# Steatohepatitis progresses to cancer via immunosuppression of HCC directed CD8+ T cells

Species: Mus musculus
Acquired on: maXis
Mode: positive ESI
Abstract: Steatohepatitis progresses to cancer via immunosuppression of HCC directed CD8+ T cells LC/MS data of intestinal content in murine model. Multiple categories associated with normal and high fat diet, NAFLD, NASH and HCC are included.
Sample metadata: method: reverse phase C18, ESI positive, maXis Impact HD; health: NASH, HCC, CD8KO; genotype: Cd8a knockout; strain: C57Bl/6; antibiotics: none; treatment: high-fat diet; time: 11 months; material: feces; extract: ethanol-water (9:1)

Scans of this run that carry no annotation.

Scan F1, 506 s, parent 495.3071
- S, 40-100%: 155.0106 173.0213 229.0481 495.3071 327.2929
- M, 10-40%: 131.0856 493.3257 245.0463 81.0699 99.0793 98.9838 195.0799 364.2674 393.3121 475.2274 479.3510 231.1171 163.1092 133.1010 147.0591 223.1746 253.2173 492.3234 141.1304 161.1337 233.1880 248.2495 317.2230

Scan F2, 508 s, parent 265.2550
- S, 40-100%: 265.2567 247.2395
- M, 10-40%: 123.1164 121.1070 247.2132 233.1619 252.1447 263.7295 151.1494 247.0660 139.1165 259.1161
- W, 0-10%: 129.0380 161.0408 195.0218 177.0148 248.2475 97.1059 201.0697 173.0300 185.0952 211.1087 178.9991 81.0720 115.1060

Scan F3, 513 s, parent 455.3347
- S, 40-100%: 455.3348
- W, 0-10%: 115.0349 453.3691 453.8150 411.3693 197.1415 453.3234 267.2132 237.2018 393.7285 439.2947 408.7835 453.4152 249.2594 436.3485 445.3325 452.3690 338.3419 437.2291 397.3260 279.1719 335.2987 363.2909 139.0136 149.0157 172.0480 222.1238 286.9748

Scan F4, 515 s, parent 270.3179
- S, 40-100%: 270.3190
- M, 10-40%: 251.1218 239.1220 228.1205
- W, 0-10%: 230.1135 229.1273 213.0921 216.1186 239.1625 209.1072 229.1535 252.1155 173.0528 251.0950 188.1256 218.1181 246.1249 215.0872 232.7578 242.1648 135.1200 117.0650 193.0678 261.1660 228.0922 230.1563 239.0668 257.1806

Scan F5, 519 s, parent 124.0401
- S, 40-100%: 124.0407
- W, 0-10%: 96.0433

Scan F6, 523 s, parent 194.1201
- S, 40-100%: 194.1198
- M, 10-40%: 135.0458 136.0489
- W, 0-10%: 96.0440 176.0708 153.0761 131.0023 154.9657 153.1484 151.0126 154.1015 152.9500 111.0899

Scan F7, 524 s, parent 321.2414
- S, 40-100%: 321.2439
- W, 0-10%: 310.1779 301.1718 131.0873 279.1518 135.0308 219.0591 283.2676 93.0715 282.1688 167.1403 183.1230 184.9676 137.1302 204.1693 180.1469 85.0624 276.1136 86.0967 161.1296 163.0990 277.2182 319.2057 254.9276 303.2020 225.0185 155.1869 278.0817

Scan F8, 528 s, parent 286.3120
- S, 40-100%: 286.3157
- M, 10-40%: 231.1236 168.7952 189.0108 265.1395 264.1581 131.0890 241.1145
- W, 0-10%: 97.0999 103.0741 83.0838 249.1021 254.1421 267.0702 284.3311 241.2648 251.0937

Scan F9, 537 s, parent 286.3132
- S, 40-100%: 286.3135
- M, 10-40%: 284.3300 241.1447 191.0884 162.1409 268.1748 268.3141 85.1017 263.1578 212.0096 248.1308 144.8636 133.1002 253.0780
- W, 0-10%: 81.0717 157.0089 178.0743 263.0151 201.0376 204.1846 129.1364 229.1105 232.9953 257.2454 276.1467

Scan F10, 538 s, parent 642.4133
- S, 40-100%: 220.0376 642.4071 274.0716
- M, 10-40%: 238.0541 369.3543 187.1441 477.2342 243.2101 147.1136 639.3800 269.0410 576.8450 625.9865 173.1074 235.1711 281.0519 348.1929 339.2333 518.3711 86.0989 95.0848 640.4503 421.3708 351.1841 373.1980 122.0602 281.1257 309.1936

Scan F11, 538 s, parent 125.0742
- S, 40-100%: 102.9605 120.9754

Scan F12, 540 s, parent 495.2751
- S, 40-100%: 495.2730
- M, 10-40%: 140.0691 493.3382 492.3464 341.2999 475.3802 476.3808 127.1419 492.2992
- W, 0-10%: 459.3457 355.3379 227.1694 477.3897 148.0050 209.1542 456.3531 365.2355 106.0672 133.1082 259.2487 313.1209 376.6667 493.3899 320.3314 370.2831 196.1067 321.2094 125.0634

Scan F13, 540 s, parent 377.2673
- S, 40-100%: 377.2708
- M, 10-40%: 328.1695
- W, 0-10%: 325.2309 281.1559 154.0849 298.1881 137.0462 192.9581 273.2479 375.1999 107.0821 303.1663 225.0314 337.2025 164.1103 375.3191 263.1006 357.2716 375.2857 100.0753 334.1687 374.7617 119.0859 138.0399 307.0399 311.0197 358.2835 361.2218

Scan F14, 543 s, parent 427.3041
- S, 40-100%: 427.3057
- W, 0-10%: 425.2685 425.2221 149.0985 393.2299 85.0287 214.1089 203.1695 227.2141 370.3616 425.3397 378.7456 270.1639 283.1747 389.3657 412.3406 417.3257 409.2136 189.1620 340.2542 133.0326 404.7834 228.1167 173.1366 379.2399 145.1010 373.2260 377.2653

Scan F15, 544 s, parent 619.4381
- S, 40-100%: 619.4415
- W, 0-10%: 616.3369 468.3563 349.0025 86.0949 95.0918 269.9395 369.2601 616.4949 305.1717 426.3736 261.1855 469.3351 441.3452 251.1530 267.2926 297.1389 93.0709 230.9734 236.9370 263.0681 283.2420 327.2822 507.3758 163.1120 164.1132 191.0607 368.2829

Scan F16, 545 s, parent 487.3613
- S, 40-100%: 487.3647
- M, 10-40%: 485.2861 485.3220
- W, 0-10%: 313.2818 234.0840 485.2358 312.9671 406.7341 95.0855 135.1189 473.3625 484.3224 453.3391 284.1862 285.1748 109.1024 219.0787 327.1853 289.1826 279.1407 349.7014 121.1013 165.1704 442.2402 485.1999 143.0866 169.0136 360.2620

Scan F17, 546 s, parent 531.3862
- S, 40-100%: 531.3879
- W, 0-10%: 529.3469 349.1842 337.2021 273.1902 262.0103 528.3455 90.0579 133.9111 313.1245 338.2259 262.1631 497.3853 116.0379 374.2537 458.4716 87.1032 256.7870 445.2618 89.0585 164.0110 337.7086 389.1843 156.0920 209.1534 247.1759 369.2983 450.3472

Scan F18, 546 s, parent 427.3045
- S, 40-100%: 427.3031
- M, 10-40%: 425.2787 189.1653 425.2143 319.1985 378.7903 411.3206 356.2441 425.3744 90.9821 147.1195 149.1318 248.1425 279.1812 133.1027 337.1983
- W, 0-10%: 135.1294 197.1275 374.2568 243.1275 251.1948 381.2148 202.1078 153.1270 204.1886 203.1234 250.1367 254.1899

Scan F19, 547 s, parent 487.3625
- S, 40-100%: 487.3612
- M, 10-40%: 485.3189
- W, 0-10%: 485.3644 313.2750 132.1002 127.0860 251.2072 471.3378 192.1924 205.0452 141.0958 181.0144 263.2068 364.0923 199.1513 327.2560 81.0696 163.0732 323.1971 417.2607 467.3772 162.1281 337.1908 136.1178 189.1242 479.2387 117.0757 122.0289

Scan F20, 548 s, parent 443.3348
- S, 40-100%: 443.3352
- W, 0-10%: 85.0287 357.2818 149.0961 111.1034 427.3556 90.9766 347.2348 335.1709 441.3570 209.1319 313.1893 133.1049 377.2664 99.0822 182.9503 293.2429 109.0634 210.1478 242.2040 428.3845 441.2250 441.2789 427.0896 119.0846 207.1272 359.3237 167.1434

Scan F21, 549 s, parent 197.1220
- S, 40-100%: 197.1214 149.0119
- M, 10-40%: 167.0247 130.9895 95.0847 131.0036 171.0172 152.0466 100.9922 190.0487 93.0675 183.1118 151.0162 81.0665
- W, 0-10%: 119.0854 149.1207

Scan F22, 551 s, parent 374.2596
- S, 40-100%: 374.2603
- M, 10-40%: 337.2044 263.2398 319.1940 131.0014 189.1658 355.2137 342.1175 163.1433 355.2935 337.2700 118.0840 190.9296 217.2098 340.7718 356.2651 290.1306 356.7594 358.2821 301.1773 130.0925 339.2992 149.0161 355.2485 360.1384
- W, 0-10%: 153.1685 197.1258 226.1687

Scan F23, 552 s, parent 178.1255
- S, 40-100%: 178.1244
- M, 10-40%: 119.0497 91.0551 125.0967
- W, 0-10%: 136.0891 153.9460 133.0991 149.0097 126.8410

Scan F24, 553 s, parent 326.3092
- S, 40-100%: 326.3093
- M, 10-40%: 287.1706 309.2851
- W, 0-10%: 191.0273 153.0673 273.1518 99.0870 177.0916 292.1815 236.1043 286.3051 89.0626 307.2639 95.0849 127.0781 145.0746 205.1969 237.2378 122.1031 184.2107 242.2196 139.0735 97.1044 143.1090 219.2184 189.0167 286.1989 299.0824

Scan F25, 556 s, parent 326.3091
- S, 40-100%: 326.3097
- W, 0-10%: 218.0417 313.1915 286.3112 160.1228 167.1093 90.0573 99.0798 125.1342 181.1221 206.1246 279.2474 243.1451 192.1851 324.1942 180.1127 183.1353 93.0638 97.0987 309.2954 324.6755 136.1219 243.0908 249.1862 285.0480 321.2076 91.0531 151.1505

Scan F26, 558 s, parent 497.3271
- S, 40-100%: 155.0110
- M, 10-40%: 495.3432 229.0459 140.0679 173.0285 455.9522 477.3825 494.4112 179.0834 392.9099 290.1281 175.0973 123.0791 381.2823 448.8164 124.0428 123.1233 303.1303 154.9437 187.1461 281.0664 116.9972 476.3895
- W, 0-10%: 129.0727 368.1746 395.3465 430.6760 203.1442

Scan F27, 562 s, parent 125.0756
- S, 40-100%: 84.9582 108.0464 80.0503 97.0260

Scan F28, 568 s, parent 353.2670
- S, 40-100%: 353.2653
- M, 10-40%: 351.2618 285.1473
- W, 0-10%: 343.7904 335.1921 331.3041 221.1569 230.1414 313.3337 109.1026 260.9423 287.1377 305.0515 311.2728 145.0195 199.1397 186.0550 235.0949 291.1643 293.1800 332.3044 135.1152 147.1100 169.0073 123.1192 137.0922 167.0312 235.1726

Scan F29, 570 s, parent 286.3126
- S, 40-100%: 286.3153
- M, 10-40%: 155.1821 239.7700 149.0134
- W, 0-10%: 85.1009 261.9009 185.1411 165.0911 282.1705 257.1996 185.0987 243.1243 202.9779 224.9990 231.1016 246.0553 253.9464 94.1229

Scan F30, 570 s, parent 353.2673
- S, 40-100%: 353.2705
- M, 10-40%: 329.1604 189.0088 311.1479 239.0567 351.2751 245.1102 331.1634
- W, 0-10%: 164.0289 155.0553 278.6982 318.2113 341.1856 157.0230 267.0948 337.2120 109.0998 153.0233 269.1050 337.2694 328.1630 292.1352 185.0165 193.0577 199.0308 277.1436 287.8844 291.2589

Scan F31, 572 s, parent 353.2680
- S, 40-100%: 353.2705
- M, 10-40%: 329.1636 135.1188 95.0856 209.0504 284.1861 175.1372 212.8429 146.9851 314.1451 90.0541 246.2225 209.0839 287.1735 305.2500
- W, 0-10%: 335.3234 351.2108 264.2593 264.2759 265.1422 308.9978 351.2558 331.2987 151.1479 283.2159 334.8809 167.0369 170.0268

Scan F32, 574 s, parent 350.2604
- S, 40-100%: 350.2602
- M, 10-40%: 331.2177 223.0530 313.2046 131.0033 295.1978 239.2494 149.0138
- W, 0-10%: 111.1162 329.2136 111.0430 219.1733 313.2666 189.0096 204.0104 216.1621 137.1386 206.1177 81.0699 201.0182 348.2894 148.0022 171.0338 224.0580 314.2108 327.1709 186.0626 227.0488

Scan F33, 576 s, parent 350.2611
- S, 40-100%: 350.2622
- M, 10-40%: 331.2178 313.2775 313.2094
- W, 0-10%: 149.0111 223.0509 331.2917 131.0074 231.1463 85.1008 239.2353 332.2881 282.9296 298.7413 314.2815 113.1356 109.1034 222.8498 143.9296 112.0284 339.2237 348.7294 167.0382 322.2527 121.0320 245.1111 314.2178 224.0515

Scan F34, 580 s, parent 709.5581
- S, 40-100%: 379.2819 353.2682
- M, 10-40%: 354.2720 380.2892 706.4194
- W, 0-10%: 393.2867 707.4221 243.1515 313.2738 363.2704 203.1165 334.2198 350.2555 706.5907 244.1539 541.4072 528.4019 144.1101 242.1431 368.3127 382.2961 707.4695 244.2191 394.3128 676.4036 706.3494 351.2595 104.9696

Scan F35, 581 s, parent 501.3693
- S, 40-100%: 501.3673
- M, 10-40%: 499.3401 499.3774 498.3561
- W, 0-10%: 498.2871 498.3224 498.3916 363.2653 147.0849 487.3385 483.3806 499.2418 376.2755 334.2379 289.1340 299.2695 302.2870 314.2272 335.2558 279.1592 295.2253 145.1034 206.1203 119.0829 125.1187 177.1116 195.1393 361.2653

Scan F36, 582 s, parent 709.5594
- S, 40-100%: 353.2691 379.2835
- M, 10-40%: 380.2872 354.2699
- W, 0-10%: 363.2667 706.4268 541.4128 528.4083 707.4149 541.9167 381.2947 528.9097

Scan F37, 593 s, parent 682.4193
- S, 40-100%: 682.4150 243.1469
- M, 10-40%: 144.1032 393.2873 392.2802 203.1198 325.2135 242.1445 336.2222 339.2424 680.4343
- W, 0-10%: 679.4383 394.2905 282.1712 256.1570 394.3047 379.2843 184.0757 334.2111 381.2825 313.2281 663.4380 424.2477 496.2625 326.2123 183.0702 217.1046 217.1307

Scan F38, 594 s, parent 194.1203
- S, 40-100%: 194.1179
- M, 10-40%: 135.0437
- W, 0-10%: 150.0609 84.0783 149.0954 165.1384 131.0011

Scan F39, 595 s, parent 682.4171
- S, 40-100%: 682.4222 243.1482
- M, 10-40%: 144.1032 393.2853 325.2110 392.2852 256.1539 203.1178 242.1411 244.1488
- W, 0-10%: 322.2009 394.2889 268.1544 184.0732 326.2138 679.4581 680.4820 230.1400 431.2825 336.2255 139.0839 350.3151 229.1364 279.1322 183.0717 249.1115 679.5033 285.1852

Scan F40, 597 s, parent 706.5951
- S, 40-100%: 350.3065 184.0777
- M, 10-40%: 379.2821 351.3103 703.5748 380.2885
- W, 0-10%: 185.0806 349.2117 704.5778 313.2772 349.2670 124.9997 704.4932 186.0853 704.3921 706.5853 423.3268 350.2358

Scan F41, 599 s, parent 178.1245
- S, 40-100%: 178.1252 119.0505
- M, 10-40%: 120.0527
- W, 0-10%: 136.0905 153.9617

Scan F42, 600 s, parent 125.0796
- S, 40-100%: 125.0795
- M, 10-40%: 84.9604 108.0343 91.0545 116.9719 80.0519 107.0578

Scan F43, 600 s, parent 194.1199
- S, 40-100%: 194.1208
- M, 10-40%: 135.0484 94.0202
- W, 0-10%: 176.0815 164.9825 84.0822 89.0623

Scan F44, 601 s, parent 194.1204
- S, 40-100%: 194.1203
- M, 10-40%: 135.0468 178.1268 152.0876 190.1201
- W, 0-10%: 125.8590

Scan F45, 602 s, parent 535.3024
- S, 40-100%: 535.3060
- M, 10-40%: 142.0278
- W, 0-10%: 119.0846 533.3845 533.3201 397.3824 120.0911 532.2989 93.0694 132.1063 284.2921 282.2777 134.0710 95.0886 343.0993 123.1128 497.2489 532.3472 247.1714 186.9682 490.8492 137.0956 483.4022 111.1134 188.0793 386.2809 514.3981 112.9661

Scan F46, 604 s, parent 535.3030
- S, 40-100%: 535.3019
- M, 10-40%: 119.0863 142.0285 533.3792 120.0909
- W, 0-10%: 532.2825 284.3067 397.3842 533.3299 403.3181 277.2180 264.1325 533.2686 506.8032 129.0552 161.1328 432.2639 133.0693 209.1579 237.1482 298.2757 509.2765 203.1851 86.0878 239.0858 299.1497 355.0648 486.9285

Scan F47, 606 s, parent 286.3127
- S, 40-100%: 286.3142
- M, 10-40%: 126.0223 148.1214 215.0875 146.9615 268.2933 85.0993 158.0842
- W, 0-10%: 126.0998 195.0918

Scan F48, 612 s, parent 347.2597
- S, 40-100%: 347.2603
- M, 10-40%: 345.2402 327.7578 345.1939
- W, 0-10%: 345.2751 111.1193 180.1085 287.7198 327.2605 152.1445 261.1653 258.9663 209.0801 221.0074 293.1033 326.9317 327.2925

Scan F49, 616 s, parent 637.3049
- S, 40-100%: 637.3055 581.2415
- M, 10-40%: 337.0254 393.0908 582.2466
- W, 0-10%: 525.1834 147.1175 239.0469 526.1834 583.2471 635.4424 635.3945 338.0308 469.1185 411.0932 635.4814 394.0797 169.0781 240.0550 581.0674 634.4295 634.4484

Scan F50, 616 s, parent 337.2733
- S, 40-100%: 337.2719
- W, 0-10%: 331.2184 335.2566 196.1442 313.2059 240.2835 303.7401 113.0049 335.3212 95.0880 332.2226 97.0671 335.1891 263.2430 309.9305 153.0557 321.2925 303.2325 121.1024 151.1145 292.0865 303.3128 109.1040 259.0806 234.0233 333.1096 107.0836 335.2244

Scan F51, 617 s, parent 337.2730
- S, 40-100%: 337.2734
- W, 0-10%: 331.2176 335.2184 312.7487 335.1280 242.0974 313.2125 335.2602 109.1004 303.7298 285.2318 149.1117 335.3466 257.2126 151.0739 175.1480 213.0644 319.2851 335.1777 275.2629 335.2997 271.0337 295.7354 303.2275 303.7552 323.1346 334.7577 261.2141
